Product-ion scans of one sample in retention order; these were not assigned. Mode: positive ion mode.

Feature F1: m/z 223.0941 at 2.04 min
[105.032:7 107.071:7 108.081:7 129.070:14 130.066:20 131.073:92 132.076:13 134.097:25 136.110:7 144.081:7 145.024:13 146.096:100 147.100:23 152.956:8 154.028:14 156.974:11 159.093:20 160.100:52 161.104:27 167.041:7 168.027:7 171.104:23 173.104:9 174.985:19 175.123:7 176.982:15 177.140:10 184.970:11 185.049:8 186.128:18 188.131:16 197.009:9 203.060:7 203.155:26 221.069:8 223.094:7]

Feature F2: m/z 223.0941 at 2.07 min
[81.066:6 98.974:8 122.089:6 129.068:10 130.065:10 131.073:56 132.078:9 134.096:19 136.113:18 144.081:8 145.022:19 145.090:10 146.096:100 147.078:6 147.098:10 149.021:8 154.027:10 155.039:6 156.977:9 159.091:21 160.100:44 161.107:15 165.083:9 168.026:6 171.105:16 173.108:10 174.986:18 176.978:9 177.140:10 184.969:13 186.128:17 188.131:11 203.060:7 203.155:8 215.022:7 223.092:8]

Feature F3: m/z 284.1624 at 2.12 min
[89.060:13 98.974:5 114.066:100 121.067:5 138.075:6 154.064:5 160.114:5 165.137:12 177.139:25 181.016:6 191.054:5 191.152:5 193.134:23 194.116:8 197.048:6 199.028:15 203.057:9 205.131:7 215.059:6 217.038:32 219.149:29 220.153:7 221.069:7 221.166:14 234.948:8 235.046:18 237.159:15 249.038:14 249.160:73 250.164:12 257.070:5 262.944:5 265.141:7 267.047:15 267.170:34 268.178:6]

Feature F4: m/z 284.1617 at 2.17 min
[89.060:4 114.066:100 115.067:4 137.060:4 138.076:5 147.048:3 153.055:6 165.138:6 175.125:4 177.139:14 181.018:5 185.080:4 193.112:4 193.135:13 194.119:5 199.027:7 203.059:4 217.037:12 217.074:4 219.150:24 220.156:4 221.066:3 221.165:10 231.150:4 234.954:3 235.047:9 237.157:9 244.934:5 249.038:4 249.160:50 250.164:8 262.949:3 265.146:7 267.049:8 267.171:21 268.173:4]

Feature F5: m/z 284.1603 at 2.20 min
[86.071:3 114.066:100 115.068:4 125.062:4 137.060:5 138.079:6 153.055:3 154.059:4 165.136:3 177.139:15 181.018:3 185.083:6 191.160:3 193.133:10 199.027:6 207.151:3 217.039:16 217.075:4 219.149:21 220.153:4 221.166:8 223.145:3 231.146:3 234.954:3 235.046:5 237.159:13 244.929:3 249.037:4 249.160:59 250.163:7 257.074:4 266.149:3 267.049:6 267.171:29 268.171:3 284.160:10]

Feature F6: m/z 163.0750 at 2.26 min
[79.055:5 105.037:16 105.069:5 112.027:7 118.062:5 121.034:6 133.981:11 141.020:5 142.985:5 145.076:23 146.084:21 159.089:8 160.099:19 161.107:100]

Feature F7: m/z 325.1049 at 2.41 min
[98.974:6 110.975:9 125.060:8 128.985:7 153.055:21 154.058:6 167.070:7 168.040:8 169.049:7 170.056:7 179.003:11 184.072:6 185.080:24 197.012:7 201.045:7 211.058:9 214.017:9 215.020:10 223.054:7 232.023:7 237.010:7 255.018:12 259.056:6 265.034:14 273.028:29 276.019:9 279.046:7 289.030:11 291.040:78 292.042:6 305.137:9 307.041:14 307.155:9 309.047:7 309.181:7 323.148:100]

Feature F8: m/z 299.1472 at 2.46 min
[98.976:28 110.975:24 116.986:11 124.992:11 125.059:17 128.986:19 140.986:13 143.000:20 146.997:15 153.055:56 154.062:26 155.034:9 158.996:19 161.012:18 167.071:12 169.049:29 170.057:26 177.007:17 183.066:17 184.073:16 185.081:100 189.007:14 195.064:9 211.053:10 219.017:14 223.054:17 232.060:11 237.029:16 259.048:15 263.175:11 277.058:10 281.137:13 281.188:9 291.041:10 297.131:17 299.147:37]

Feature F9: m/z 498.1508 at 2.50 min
[85.028:2 87.044:2 97.029:2 115.038:4 125.060:2 133.049:4 153.055:17 154.061:7 167.071:4 170.057:6 178.063:1 185.081:100 186.085:9 194.057:4 195.065:2 197.081:7 209.081:10 210.084:1 219.017:2 221.081:1 223.055:1 227.092:7 237.028:2 241.143:1 251.092:3 251.127:1 259.063:3 263.091:3 268.072:2 281.102:3 281.133:1 283.152:4 301.069:1 313.061:2 317.084:3 403.091:3]

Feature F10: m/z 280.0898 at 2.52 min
[92.049:32 93.054:4 95.060:4 98.976:6 107.060:3 108.044:60 109.047:4 110.060:5 110.975:3 120.055:2 122.071:9 123.078:3 124.087:100 124.991:2 125.067:4 125.089:8 128.986:4 143.001:3 146.997:2 153.055:10 154.062:5 155.034:2 156.011:44 157.015:6 158.997:2 167.070:2 169.049:5 170.057:5 185.081:11 186.033:16 204.044:61 205.045:6 206.039:3 213.114:20 214.116:3 280.094:3]

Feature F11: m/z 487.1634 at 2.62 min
[146.068:1 209.079:41 210.082:5 219.017:1 226.026:2 241.142:14 242.145:2 243.056:2 251.126:2 261.066:2 267.120:8 267.159:1 268.124:2 279.091:1 281.139:1 299.146:3 300.152:1 301.074:100 302.076:16 303.072:4 484.189:1 485.209:1]

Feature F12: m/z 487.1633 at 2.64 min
[201.008:1 209.079:39 210.082:4 226.028:2 231.064:1 241.141:15 242.146:3 243.053:2 251.125:2 261.065:4 267.121:12 267.156:2 268.125:2 277.103:1 281.105:1 281.138:2 299.116:1 299.147:4 301.073:100 302.075:16 303.071:5 317.124:1 484.193:1 485.204:2]

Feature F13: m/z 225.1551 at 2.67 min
[93.070:5 95.059:3 95.085:4 96.068:3 105.033:3 105.070:4 107.085:3 109.075:11 110.084:37 119.086:3 123.087:12 124.097:4 135.083:3 136.097:3 137.107:3 138.965:3 140.044:6 149.059:4 149.099:4 153.021:3 165.138:7 169.018:3 171.032:3 174.987:8 179.154:37 181.050:24 184.970:8 197.011:4 197.047:3 199.063:6 202.979:3 207.149:100 208.152:12 215.060:4 217.075:8 223.154:5]

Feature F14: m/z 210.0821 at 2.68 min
[77.041:3 84.958:4 91.054:5 95.048:7 96.085:3 98.974:6 105.000:3 105.033:28 105.070:3 106.036:4 106.065:4 107.071:4 109.076:8 117.039:3 122.096:5 133.082:3 137.072:3 138.963:5 140.981:3 149.060:20 150.069:3 150.095:3 150.127:3 151.063:100 152.064:11 156.975:8 158.988:3 164.072:10 165.068:4 165.137:3 171.032:3 174.984:30 176.984:3 184.970:8 193.133:4 208.133:57]

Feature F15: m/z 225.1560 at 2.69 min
[93.070:1 95.060:6 95.086:2 96.067:18 97.073:2 105.034:2 107.084:2 109.076:12 110.084:13 119.084:1 123.089:3 124.099:2 133.102:1 137.106:2 149.023:1 149.058:2 149.096:2 150.115:2 151.123:2 153.019:1 156.973:1 158.993:1 165.137:3 167.034:1 174.985:4 179.118:1 179.154:31 180.157:2 181.051:1 184.970:3 207.150:100 208.153:9 209.161:1 215.061:1 217.073:2 223.151:1]

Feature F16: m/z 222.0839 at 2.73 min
[91.054:1 95.061:13 95.086:2 96.069:27 98.977:4 106.064:3 107.073:2 109.076:13 110.083:2 116.986:1 119.086:1 120.085:2 121.088:2 123.086:3 134.096:2 135.047:1 136.099:4 147.111:2 148.112:2 151.075:1 151.122:1 159.091:2 160.097:3 165.077:2 166.051:1 174.985:2 176.068:1 176.144:2 179.155:32 202.143:2 204.139:8 205.141:1 206.120:1 207.150:100 208.152:2 215.023:1]

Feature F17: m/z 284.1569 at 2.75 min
[105.070:3 109.075:5 114.067:4 119.086:3 123.081:3 125.061:3 145.100:3 149.071:3 149.095:3 151.071:3 153.053:4 161.100:4 167.070:6 168.078:5 177.139:38 178.142:8 191.110:3 191.155:12 205.133:9 207.146:5 215.060:5 219.148:10 223.145:13 224.147:4 233.073:4 235.146:8 236.150:3 237.161:9 247.145:29 249.159:5 253.157:7 265.143:100 266.145:17 267.171:4 282.139:6 284.157:27]

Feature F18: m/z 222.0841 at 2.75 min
[83.057:2 95.060:11 96.068:25 97.072:2 98.975:3 105.070:3 106.065:5 107.074:4 109.076:11 110.084:5 119.085:2 120.081:2 121.091:2 123.092:3 125.097:2 134.096:2 136.097:2 144.080:2 146.096:2 149.008:1 151.122:2 152.956:2 159.092:2 160.101:2 161.100:2 165.137:2 166.052:2 174.985:2 176.145:2 179.121:2 179.154:40 202.142:2 204.138:9 205.139:2 207.150:100 215.060:2]

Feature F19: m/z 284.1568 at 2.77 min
[91.054:3 97.065:3 99.043:4 105.069:3 107.048:5 109.075:7 111.081:3 114.066:8 123.080:3 125.059:3 135.081:6 137.099:3 140.082:4 149.064:3 149.094:3 151.042:3 153.057:3 163.076:7 165.091:5 167.071:17 170.056:4 177.138:4 195.106:3 205.127:3 215.060:6 223.144:4 233.071:6 247.141:7 247.181:5 249.161:5 265.142:100 265.192:4 266.145:18 267.151:3 282.139:3 284.156:31]

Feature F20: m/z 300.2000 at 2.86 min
[98.975:16 99.043:15 102.092:12 116.985:13 123.118:23 125.061:13 143.093:18 145.050:23 153.056:16 159.066:25 160.100:14 167.070:13 181.051:100 202.108:45 207.149:64 208.154:11 216.124:34 219.021:15 219.149:17 225.160:11 231.057:16 233.070:11 233.167:17 235.147:21 237.027:17 237.162:17 241.095:13 249.112:13 251.176:10 259.046:10 263.177:30 267.119:11 281.187:22 285.158:18 298.176:14 300.201:10]

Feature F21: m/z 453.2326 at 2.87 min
[99.046:1 116.072:1 123.080:1 135.081:2 137.058:1 167.070:3 175.076:1 181.049:6 211.133:3 225.113:4 237.030:1 237.109:2 237.160:1 239.092:1 239.124:2 241.075:1 247.091:1 251.125:1 253.142:1 255.123:1 265.108:2 265.142:3 267.157:4 281.142:1 283.150:2 291.112:2 389.216:2 391.196:3 435.131:2 435.221:67 436.226:12 437.228:2 438.223:1 450.204:3 451.217:33 453.233:100]

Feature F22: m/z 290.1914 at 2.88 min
[81.070:16 84.082:9 95.085:7 98.975:8 99.044:17 102.092:36 107.083:7 111.079:7 119.086:6 120.081:6 123.117:25 125.060:8 145.050:59 150.066:7 151.078:6 153.094:8 154.124:10 158.097:10 159.091:30 160.101:51 161.104:15 167.107:6 173.100:7 185.111:9 186.113:7 199.124:8 200.135:6 202.109:77 203.113:8 227.156:7 228.122:8 255.149:14 256.163:7 273.161:100 274.164:15 288.195:7]

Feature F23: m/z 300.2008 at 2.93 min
[81.070:26 84.081:17 95.086:8 99.044:24 102.092:100 115.039:17 123.117:60 124.121:6 128.107:10 145.050:43 159.066:40 193.040:8 193.140:18 195.034:11 202.109:96 203.113:8 207.151:46 208.153:8 213.044:38 216.124:50 224.096:9 225.101:8 227.083:11 231.055:67 239.121:7 241.100:18 242.106:13 249.066:44 252.092:15 253.098:9 256.122:10 267.115:15 268.120:10 284.116:10 298.172:10 300.200:8]

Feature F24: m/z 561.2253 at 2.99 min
[213.044:13 214.047:1 231.055:44 232.059:4 249.066:69 250.070:6 251.069:1 267.076:2 289.063:1 387.135:100 388.139:18 389.143:4 405.146:4]

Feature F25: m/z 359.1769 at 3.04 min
[105.035:1 163.076:2 181.055:9 197.051:1 199.066:36 200.070:3 215.061:3 217.076:91 218.080:7 233.071:4 235.087:100 236.091:7 237.090:2 253.097:3 359.177:3]

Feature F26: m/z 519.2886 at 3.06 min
[181.052:2 199.066:14 200.069:2 215.061:2 217.076:47 218.079:5 233.071:4 235.087:99 236.090:9 237.089:1 239.082:1 253.097:2 267.159:4 283.153:2 357.160:6 358.166:1 359.177:100 360.180:19 361.180:3 363.168:1 377.188:2]

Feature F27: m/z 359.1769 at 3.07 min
[105.035:2 107.050:4 137.061:1 163.076:1 169.051:3 181.055:9 197.050:1 199.066:36 200.068:3 215.061:5 217.023:1 217.076:92 218.081:7 219.079:1 233.072:5 235.087:100 236.091:6 237.091:2 253.096:3 357.195:1 359.180:2]

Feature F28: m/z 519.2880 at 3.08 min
[158.997:1 167.072:1 181.051:2 197.048:1 199.066:13 200.069:2 215.059:4 217.077:48 218.080:5 233.071:6 235.087:100 236.091:10 237.088:2 249.115:5 253.098:3 267.159:4 277.107:2 279.123:2 320.104:4 329.113:1 357.161:7 358.167:2 359.177:91 360.180:17 361.122:1 361.181:2 363.176:1 377.189:2]

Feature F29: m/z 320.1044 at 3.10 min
[98.976:90 107.050:17 109.066:14 116.986:32 120.081:13 128.987:12 129.071:19 134.994:14 144.082:16 150.092:15 151.078:12 154.123:23 158.997:30 159.081:38 167.072:100 177.010:29 181.050:16 181.086:24 187.076:35 188.081:13 189.091:22 193.086:14 205.087:15 205.127:13 214.017:13 217.088:12 219.102:17 231.104:17 233.094:12 248.119:35 249.117:54 265.143:27 301.155:16 302.176:12 304.194:16 305.119:22]

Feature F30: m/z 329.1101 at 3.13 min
[98.976:91 105.035:19 107.049:12 109.067:12 110.976:11 116.986:42 125.061:15 134.997:23 135.082:15 137.063:11 149.061:43 149.098:18 153.055:12 158.999:25 159.081:26 167.071:77 177.010:16 179.119:17 181.051:100 181.088:20 187.076:24 193.086:12 193.135:24 203.062:22 204.076:13 211.075:13 211.145:29 219.102:15 221.170:12 249.114:26 263.178:15 281.189:30 291.044:27 293.221:14 311.237:12 327.186:28]

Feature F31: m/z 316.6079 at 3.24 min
[98.976:51 99.045:13 105.034:40 107.050:16 110.976:40 116.987:17 123.081:14 128.987:30 129.070:20 131.086:17 132.078:32 146.998:18 149.062:100 151.042:24 159.082:39 161.062:15 167.072:77 177.058:17 181.051:19 181.088:18 185.117:22 187.077:36 189.093:27 204.079:18 205.089:14 209.048:15 214.017:17 219.103:29 229.041:16 231.102:21 232.030:21 233.079:13 247.054:14 249.115:88 250.118:21 265.146:29]

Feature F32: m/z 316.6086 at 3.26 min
[98.976:75 105.034:35 110.976:44 116.987:29 128.987:38 129.071:22 131.087:24 134.997:16 146.998:23 149.061:96 151.040:23 157.067:17 158.999:16 159.083:60 161.097:14 167.072:94 181.053:21 181.088:24 187.078:49 189.010:19 189.096:24 196.006:14 201.050:16 204.081:21 205.086:15 209.050:18 214.018:27 215.051:14 219.104:36 229.042:16 231.102:19 232.029:28 247.052:17 249.114:100 250.119:17 265.146:23]

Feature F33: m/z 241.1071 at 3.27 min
[81.072:2 82.055:3 91.054:2 95.061:4 95.088:3 105.035:7 105.071:4 107.086:5 109.077:16 109.102:3 110.084:12 111.087:2 116.985:2 119.086:5 123.082:4 133.103:2 135.082:2 137.094:2 141.026:3 149.058:2 149.099:3 159.034:3 161.097:4 163.030:3 179.039:2 181.054:4 185.046:2 189.045:3 193.173:15 197.113:3 198.117:2 203.064:3 221.167:100 222.171:10 239.122:13 239.178:36]

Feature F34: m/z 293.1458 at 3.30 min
[98.976:16 105.070:11 107.052:11 107.085:14 116.986:13 121.103:14 125.059:11 133.102:18 135.080:11 137.098:17 139.055:12 140.988:11 145.019:16 149.097:11 151.041:13 153.093:16 158.998:14 161.067:32 163.029:30 174.075:14 177.008:11 181.041:19 183.078:14 185.086:73 186.090:21 189.046:20 196.087:16 205.092:13 207.056:38 233.073:29 249.121:14 251.084:61 271.132:31 277.099:26 291.125:32 293.144:100]

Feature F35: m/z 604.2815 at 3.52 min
[227.063:9 245.073:30 246.077:3 263.084:51 264.088:5 265.088:1 281.095:3 415.171:100 416.174:20 417.175:4 419.164:1 433.181:4]

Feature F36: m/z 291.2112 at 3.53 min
[96.046:3 98.061:1 100.041:2 107.086:1 108.082:3 110.061:1 114.057:1 117.059:3 122.099:2 124.114:7 132.083:25 133.089:7 134.098:13 136.077:3 150.093:4 152.109:26 153.112:2 158.098:1 160.078:35 161.082:3 164.146:3 170.120:100 171.123:9 172.122:1 178.089:79 179.092:7 182.156:2 210.152:3 245.074:2 263.085:1 274.185:2]

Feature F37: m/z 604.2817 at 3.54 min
[227.063:10 245.074:33 246.077:3 263.085:61 264.088:6 265.088:1 281.095:3 415.171:100 416.175:19 417.176:4 419.164:1 433.181:4]

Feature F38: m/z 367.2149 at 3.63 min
[107.088:2 111.081:2 124.101:2 125.061:2 133.103:2 135.082:2 139.078:2 145.103:2 149.097:2 153.093:1 157.103:1 163.114:2 165.055:1 167.074:2 170.121:3 181.052:2 239.100:2 249.101:2 251.130:3 257.109:5 283.092:2 301.099:2 303.164:1 319.112:3 330.250:2 347.192:3 347.237:2 348.263:2 349.164:2 349.203:13 349.254:3 350.206:3 351.227:2 365.199:34 365.247:3 367.215:100]

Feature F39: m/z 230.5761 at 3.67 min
[56.968:1 77.040:8 95.051:10 100.993:2 105.036:100 106.039:9 117.003:3 119.003:2 137.015:2 145.020:3 149.063:46 150.066:7 160.994:15 161.997:1 163.031:5 179.005:31 180.008:3 181.043:3 184.007:1 197.016:50 198.019:5 215.027:60 216.030:6 217.029:1]

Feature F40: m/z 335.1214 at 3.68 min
[77.040:2 95.051:3 100.992:2 105.035:90 106.039:6 119.004:2 137.014:1 145.020:10 149.063:19 150.066:2 160.994:13 161.997:1 163.031:22 179.005:28 180.009:2 181.041:13 197.016:44 198.019:3 207.058:17 215.027:55 216.030:4 225.069:9 230.075:100 231.077:3 232.073:2 233.038:3 241.043:1 249.049:8 267.059:40 268.062:4 285.070:47 286.074:5 287.075:1]

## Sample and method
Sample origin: Homo sapiens
Acquired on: impact
Study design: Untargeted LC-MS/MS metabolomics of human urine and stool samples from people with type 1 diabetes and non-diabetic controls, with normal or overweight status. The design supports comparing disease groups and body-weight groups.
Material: Urine
Method: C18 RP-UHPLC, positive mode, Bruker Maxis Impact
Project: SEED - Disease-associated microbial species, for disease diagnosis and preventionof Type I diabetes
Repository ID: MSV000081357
